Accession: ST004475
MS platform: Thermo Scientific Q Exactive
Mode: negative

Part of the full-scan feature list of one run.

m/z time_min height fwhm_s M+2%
95.050 6.11 7.5e4 5 -
373.187 6.11 7.3e4 5 -
124.052 6.11 6.9e4 34 -
122.022 6.11 6.9e4 6 -
275.150 6.11 6.9e4 7 -
197.049 6.11 6.3e4 3 -
377.218 6.11 6.1e4 4 -
331.176 6.11 6.0e4 5 -
321.192 6.11 5.8e4 10 -
261.134 6.11 5.8e4 6 -
461.239 6.11 5.6e4 5 -
387.202 6.11 5.6e4 5 -
194.988 6.11 5.5e4 8 -
491.286 6.11 5.3e4 5 -
451.254 6.11 5.3e4 5 -
221.155 6.11 5.2e4 3 -
94.972 6.11 5.2e4 6 -
291.145 6.11 5.0e4 5 -
551.307 6.11 4.3e4 5 -
389.218 6.11 4.3e4 4 -
283.155 6.11 4.3e4 3 -
377.182 6.11 4.3e4 6 -
244.113 6.11 4.3e4 4 -
535.311 6.11 4.2e4 5 -
473.276 6.11 4.2e4 3 -
415.233 6.11 4.1e4 7 -
122.037 6.11 4.1e4 6 -
459.260 6.11 4.0e4 6 -
259.091 6.12 2.7e5 3 -
379.197 6.12 2.0e5 8 -
311.169 6.12 1.8e5 5 -
164.039 6.12 1.6e5 13 -
305.160 6.12 1.4e5 8 -
141.035 6.12 1.3e5 9 -
325.184 6.12 1.2e5 16 -
168.066 6.12 1.2e5 5 -
241.108 6.12 1.1e5 5 -
246.042 6.12 1.1e5 3 -
361.187 6.12 1.1e5 6 -
421.244 6.12 1.0e5 5 -
163.024 6.12 1.0e5 6 -
145.050 6.12 9.7e4 4 -
299.150 6.12 9.6e4 4 -
321.155 6.12 9.2e4 6 -
431.228 6.12 8.0e4 3 -
177.077 6.12 7.7e4 3 -
453.234 6.12 7.4e4 6 -
393.213 6.12 7.1e4 4 -
449.239 6.12 7.0e4 4 -
507.280 6.12 6.8e4 3 -
347.171 6.12 6.3e4 3 -
479.286 6.12 5.9e4 5 -
329.161 6.12 5.7e4 3 -
359.208 6.12 5.6e4 5 -
315.145 6.12 5.4e4 4 -
303.181 6.12 5.4e4 7 -
403.264 6.12 5.2e4 10 -
345.192 6.12 5.2e4 4 -
493.265 6.12 5.1e4 7 -
335.089 6.12 5.1e4 3 -
395.192 6.12 5.0e4 4 -
196.073 6.12 5.0e4 5 -
211.059 6.12 4.6e4 8 -
139.077 6.12 4.3e4 9 -
109.030 6.12 4.2e4 9 -
489.270 6.12 4.2e4 5 -
182.955 6.12 4.0e4 5 -
225.113 6.12 3.9e4 3 -
319.140 6.12 3.8e4 5 -
303.145 6.12 3.7e4 7 -
142.051 6.12 3.4e4 7 -
159.002 6.13 1.7e5 6 -
391.197 6.13 9.9e4 5 -
277.129 6.13 9.8e4 3 -
297.153 6.13 8.4e4 8 -
357.192 6.13 6.9e4 3 -
139.077 6.13 6.8e4 5 -
435.223 6.13 5.6e4 6 -
217.108 6.13 5.4e4 4 -
511.275 6.13 5.2e4 6 -
196.011 6.13 4.4e4 5 -
235.121 6.13 4.1e4 6 -
417.213 6.13 4.1e4 5 -
125.097 6.13 4.0e4 7 -
333.192 6.13 4.0e4 6 -
249.016 6.13 3.8e4 6 -
139.040 6.13 3.7e4 19 -
158.909 6.13 3.4e4 7 -
141.966 6.14 1.3e5 5 -
215.051 6.14 9.7e4 11 -
450.980 6.14 6.7e4 12 -
680.957 6.14 5.9e4 5 -
128.045 6.14 5.7e4 6 -
163.063 6.14 5.6e4 7 -
168.002 6.14 5.3e4 7 -
598.954 6.14 4.8e4 10 -
401.218 6.14 3.8e4 9 -
134.036 6.14 3.5e4 2 -
121.066 6.14 3.5e4 5 -
130.061 6.15 1.8e5 74 -
141.000 6.15 1.0e5 7 -
87.020 6.15 4.8e4 19 -
300.009 6.15 4.4e4 17 -
163.040 6.15 4.0e4 4 -
114.936 6.16 3.2e5 6 -
135.045 6.16 1.5e5 563 -
224.165 6.16 8.0e4 6 -
141.178 6.16 4.6e4 8 -
140.009 6.16 3.3e4 6 -
139.051 6.16 2.7e4 11 -
164.072 6.17 8.6e4 39 -
516.951 6.17 4.2e4 7 -
158.939 6.18 3.3e5 20 -
162.940 6.18 5.1e4 5 -
152.919 6.18 5.1e4 10 -
156.067 6.18 4.1e4 19 -
165.067 6.18 4.1e4 15 -
124.040 6.18 3.7e4 21 -
195.077 6.18 3.4e4 12 -
316.979 6.18 3.3e4 13 -
284.029 6.18 2.8e4 5 -
135.051 6.18 2.7e4 4 -
148.906 6.19 1.1e5 3 -
150.921 6.19 9.5e4 21 -
148.970 6.19 8.9e4 6 -
99.047 6.19 5.9e4 50 -
418.325 6.19 5.5e4 19 -
112.923 6.19 5.1e4 22 -
158.910 6.19 4.6e4 23 -
250.145 6.20 3.0e4 17 -
165.038 6.21 2.0e5 21 -
164.042 6.21 1.1e5 18 -
434.948 6.21 4.8e4 11 -
312.172 6.21 3.6e4 9 -
110.036 6.21 3.5e4 35 -
167.066 6.21 3.0e4 72 -
101.024 6.22 2.5e5 12 -
101.981 6.22 8.6e4 10 -
117.929 6.22 6.0e4 13 -
235.974 6.22 4.2e4 22 -
159.939 6.23 1.3e5 14 -
368.977 6.23 8.1e4 19 -
103.025 6.23 5.6e4 18 -
227.015 6.23 4.3e4 22 -
161.884 6.23 3.7e4 16 -
196.025 6.23 3.3e4 14 -
165.050 6.23 2.8e4 69 -
159.887 6.24 1.6e5 9 -
119.976 6.24 7.5e4 14 -
253.086 6.25 1.0e5 11 -
157.994 6.25 9.5e4 25 -
135.971 6.25 8.4e4 20 -
112.999 6.25 4.1e4 36 -
140.910 6.25 3.7e4 15 -
121.072 6.25 3.2e4 30 -
85.004 6.25 2.8e4 14 -
193.065 6.26 7.2e4 12 -
142.925 6.26 3.9e4 12 -
139.015 6.26 3.6e4 28 -
124.984 6.27 1.0e5 8 -
128.045 6.27 6.1e4 11 -
161.885 6.27 5.8e4 11 -
164.984 6.27 5.4e4 18 -
191.020 6.27 4.0e4 17 -
153.031 6.27 3.1e4 24 -
98.949 6.27 2.8e4 16 -
122.033 6.28 2.0e5 157 -
116.035 6.28 1.2e5 23 -
182.893 6.28 3.5e4 9 -
188.056 6.29 2.7e5 8 -
213.015 6.29 6.1e4 24 -
161.936 6.29 4.5e4 12 -
92.034 6.29 3.9e4 52 -
135.030 6.30 5.3e4 15 -
204.970 6.30 5.2e4 9 -
165.040 6.31 7.1e4 15 -
232.975 6.31 7.0e4 28 -
130.931 6.31 5.7e4 33 -
183.005 6.31 4.2e4 45 -
256.996 6.31 4.1e4 25 -
161.082 6.32 8.5e4 15 -
314.946 6.32 6.4e4 24 -
168.013 6.32 4.7e4 16 -
191.092 6.32 3.9e4 14 -
169.051 6.32 3.4e4 195 -
338.998 6.32 3.3e4 14 -
201.983 6.32 3.0e4 12 -
160.061 6.32 2.8e4 22 -
154.942 6.32 2.8e4 8 -
301.217 6.32 2.7e4 12 -
203.056 6.32 2.7e4 8 -
116.044 6.33 6.5e4 67 -
249.047 6.34 6.4e4 16 -
352.946 6.34 4.9e4 23 -
147.066 6.35 9.0e4 15 -
286.974 6.35 7.5e4 35 -
131.091 6.35 4.8e4 62 -
146.054 6.35 4.0e4 13 -
141.895 6.35 3.5e4 22 -
83.050 6.35 3.1e4 11 -
125.043 6.35 3.0e4 17 -
202.026 6.36 1.6e5 30 -
215.092 6.36 1.4e5 167 -
184.919 6.36 1.3e5 14 -
177.077 6.36 1.1e5 17 -
309.068 6.36 8.9e4 13 -
220.996 6.36 7.7e4 20 -
233.103 6.36 6.7e4 171 -
269.212 6.36 4.5e4 63 -
146.059 6.36 4.2e4 12 -
158.082 6.36 4.1e4 25 -
391.071 6.36 2.9e4 14 -
97.041 6.36 2.7e4 43 -
159.066 6.37 2.6e5 53 -
203.023 6.37 1.6e5 27 -
157.871 6.37 1.2e5 14 -
201.077 6.37 8.2e4 173 -
203.092 6.37 6.4e4 19 -
273.134 6.37 5.6e4 44 -
163.061 6.37 4.2e4 16 -
181.917 6.37 3.9e4 24 -
126.020 6.37 3.9e4 19 -
83.001 6.37 3.5e4 5 -
303.233 6.37 2.8e4 19 -
99.009 6.38 1.8e5 12 -
133.051 6.38 1.2e5 15 -
123.946 6.38 6.5e4 20 -
125.945 6.38 4.9e4 12 -
172.961 6.38 3.0e4 67 -
217.105 6.38 3.0e4 18 -
99.926 6.39 3.0e5 20 -
143.915 6.39 2.6e5 19 -
231.087 6.39 8.1e4 173 -
230.039 6.40 1.4e5 15 -
179.919 6.40 7.9e4 22 -
130.051 6.40 6.2e4 21 -
128.045 6.40 5.2e4 78 -
173.118 6.40 3.2e4 30 -
101.072 6.40 3.1e4 19 -
74.033 6.40 2.8e4 9 -
137.061 6.40 2.8e4 12 -
136.862 6.41 1.6e5 18 -
167.044 6.41 6.9e4 14 -
331.050 6.41 4.4e4 12 -
289.039 6.41 4.3e4 13 -
125.036 6.41 3.8e4 23 -
313.113 6.41 3.5e4 9 -
228.979 6.41 2.7e4 7 -
141.894 6.41 2.7e4 22 -
174.992 6.42 2.5e5 25 -
157.872 6.42 2.2e5 14 -
143.046 6.42 1.3e5 14 -
164.035 6.42 5.4e4 18 -
203.930 6.42 4.5e4 20 -
118.005 6.42 2.9e4 21 -
103.957 6.43 3.3e5 40 -
149.046 6.43 4.0e4 16 -
168.030 6.43 3.1e4 9 -
182.921 6.44 3.1e5 14 -
147.030 6.44 2.2e5 17 -
236.971 6.44 7.6e4 25 -
145.006 6.44 6.2e4 15 -
197.082 6.44 2.8e4 80 -
105.955 6.44 1.7e5 31 -
138.860 6.44 1.2e5 17 -
268.041 6.44 3.9e4 11 -
234.976 6.45 1.9e5 30 -
259.119 6.45 1.2e5 171 -
159.869 6.45 9.3e4 12 -
125.945 6.45 5.3e4 13 -
106.041 6.45 5.0e4 18 -
120.038 6.45 4.6e4 23 -
219.007 6.45 4.6e4 23 -
100.926 6.45 3.6e4 17 -
144.029 6.45 3.4e4 31 -
132.917 6.45 3.1e4 19 -
139.897 6.46 8.5e4 28 -
102.020 6.46 4.8e4 12 -
154.942 6.46 3.8e4 12 -
248.013 6.46 2.9e4 17 -
132.930 6.46 2.7e4 35 -
290.023 6.47 2.7e4 21 -
152.986 6.48 5.3e4 7 -
123.859 6.48 4.8e4 4 -
125.855 6.48 3.8e4 4 -
272.086 6.48 3.7e4 11 -
186.038 6.49 2.6e5 20 -
310.935 6.49 3.5e4 35 -
246.005 6.49 2.9e4 6 -
231.124 6.49 2.9e4 14 -
124.007 6.50 6.4e4 8 -
179.035 6.50 2.7e4 13 -
201.113 6.51 7.0e4 7 -
83.049 6.51 5.0e4 6 -
212.093 6.51 4.1e4 18 -
183.898 6.51 3.8e4 38 -
104.069 6.51 3.2e4 12 -
189.013 6.54 1.6e5 20 -
181.014 6.54 5.0e4 10 -
132.982 6.54 2.7e4 20 -
227.937 6.55 1.7e5 6 -
105.019 6.55 3.4e4 19 -
100.040 6.55 2.9e4 19 -
202.072 6.56 5.3e4 7 -
137.905 6.56 4.4e4 37 -
248.999 6.56 3.3e4 7 -
154.942 6.56 2.9e4 15 -
182.922 6.57 7.1e4 4 -
166.996 6.57 5.6e4 6 -
134.895 6.57 4.9e4 10 -
140.036 6.59 1.5e5 5 -
96.046 6.59 1.0e5 5 -
83.001 6.59 5.2e4 17 -
229.108 6.59 3.1e4 56 -
134.866 6.60 2.2e5 10 -
105.039 6.60 8.0e4 20 -
182.009 6.60 7.1e4 10 -
231.060 6.60 4.1e4 14 -
140.964 6.61 3.0e5 4 -
94.030 6.61 9.8e4 11 -
184.025 6.61 8.1e4 5 -
182.922 6.61 6.6e4 11 -
188.018 6.62 2.9e4 22 -
140.964 6.63 3.1e5 3 -
187.097 6.64 2.0e5 13 -
141.034 6.67 4.4e4 11 -
140.964 6.68 3.2e5 2 -
141.071 6.68 3.1e5 3 -
80.917 6.70 3.1e4 133 -
145.971 6.72 4.1e4 37 -
144.975 6.72 2.7e4 25 -
71.014 6.73 3.1e5 8 -
187.061 6.73 8.7e4 83 -
348.087 6.73 7.2e4 5 -
312.172 6.73 3.1e4 124 -
83.001 6.75 4.8e4 12 -
171.006 6.75 2.9e4 12 -
398.120 6.78 7.2e4 15 -
317.120 6.79 2.0e5 13 -
179.038 6.79 1.6e5 4 -
123.947 6.80 6.8e4 10 -
219.087 6.80 6.7e4 46 -
256.092 6.80 5.3e4 14 -
187.109 6.80 5.3e4 8 -
121.073 6.80 2.8e4 5 -
173.082 6.81 8.6e4 47 -
132.966 6.81 6.5e4 6 -
133.064 6.81 6.4e4 5 -
125.946 6.81 4.5e4 7 -
176.817 6.83 4.4e4 51 -
103.025 6.84 2.8e4 94 -
173.956 6.85 2.9e5 78 -
178.815 6.85 6.6e4 45 -
148.991 6.85 4.3e4 6 -
165.038 6.86 8.4e4 107 -
123.858 6.86 8.4e4 10 -
125.855 6.86 6.4e4 5 -
237.084 6.86 2.7e4 9 -
101.061 6.87 9.9e4 126 -
132.965 6.87 9.2e4 19 -
189.077 6.87 4.8e4 67 -
133.063 6.89 9.1e4 11 -
187.109 6.89 5.5e4 5 -
83.049 6.89 5.2e4 26 -
355.056 6.89 3.8e4 9 -
207.081 6.90 7.6e4 9 -
125.945 6.90 6.7e4 23 -
182.922 6.90 4.7e4 12 -
217.072 6.90 4.1e4 29 -
121.072 6.90 2.9e4 26 -
273.053 6.91 1.3e5 9 -
128.940 6.91 3.3e4 72 -
156.998 6.93 6.9e4 105 -
187.109 6.94 5.8e4 3 -
123.946 6.95 8.7e4 12 -
152.919 6.96 6.8e4 46 -
124.906 6.98 1.0e5 58 -
236.879 6.98 8.1e4 55 -
247.843 7.00 8.5e4 40 -
238.877 7.01 6.8e4 54 -
141.071 7.02 2.1e5 3 -
123.858 7.02 1.1e5 14 -
167.851 7.02 8.3e4 54 -
125.854 7.02 8.3e4 14 -
226.801 7.05 1.2e5 49 -
216.053 7.05 3.0e4 11 -
320.092 7.06 2.3e5 10 -
347.103 7.06 2.3e5 13 -
150.921 7.06 1.5e5 51 -
296.052 7.06 1.1e5 16 -
403.135 7.06 2.9e4 14 -
186.104 7.07 1.7e5 452 -
203.930 7.07 2.7e4 32 -
144.067 7.08 1.6e5 7 -
205.072 7.08 1.3e5 44 -
170.046 7.08 5.7e4 7 -
213.186 7.08 2.7e4 94 -
215.052 7.09 1.4e5 16 -
245.845 7.09 8.3e4 42 -
483.133 7.09 4.9e4 16 -
